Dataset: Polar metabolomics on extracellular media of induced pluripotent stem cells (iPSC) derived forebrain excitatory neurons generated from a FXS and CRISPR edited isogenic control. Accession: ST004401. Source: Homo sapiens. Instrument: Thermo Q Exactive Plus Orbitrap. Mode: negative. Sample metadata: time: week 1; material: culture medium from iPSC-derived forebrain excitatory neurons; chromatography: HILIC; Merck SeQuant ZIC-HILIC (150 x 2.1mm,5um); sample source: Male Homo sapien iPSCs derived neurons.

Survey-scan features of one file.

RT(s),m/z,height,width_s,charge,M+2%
313,208.062,5.0e4,24,-,-
313,123.030,4.7e4,11,-,-
313,188.082,4.6e4,10,-,-
314,172.957,1.7e5,29,-,-
314,151.039,6.2e4,27,-,-
314,143.070,5.8e4,97,-,-
314,108.044,5.8e4,29,-,-
314,180.041,5.7e4,9,-,-
314,141.029,5.1e4,10,-,-
314,113.023,4.6e4,19,-,-
314,135.049,4.3e4,13,-,-
314,149.071,3.9e4,7,-,-
314,162.041,3.4e4,16,-,-
315,90.970,1.2e5,39,-,-
315,157.012,6.6e4,12,-,-
315,154.946,6.5e4,20,-,-
315,194.905,6.5e4,20,-,-
315,270.976,6.2e4,11,-,-
315,288.986,4.8e4,10,-,-
315,322.093,4.8e4,13,-,-
315,96.968,3.6e4,19,-,-
317,206.046,6.2e4,17,-,-
317,137.939,4.1e4,6,-,-
318,162.959,9.6e4,16,-,-
318,186.045,9.5e4,12,-,-
318,71.012,8.4e4,24,-,-
318,205.092,5.5e4,9,-,-
318,171.102,5.4e4,26,-,-
318,130.050,3.9e4,13,-,-
318,171.946,3.9e4,12,-,-
320,228.932,5.6e4,12,-,-
320,74.992,4.2e4,22,-,-
320,312.011,3.5e4,12,-,-
320,317.148,7.8e4,7,1,-
321,80.010,4.6e4,12,-,-
323,89.031,1.4e5,7,-,-
323,215.064,1.0e5,7,-,-
323,100.984,7.8e4,29,-,-
323,124.039,5.6e4,29,-,-
323,257.039,4.1e4,10,-,-
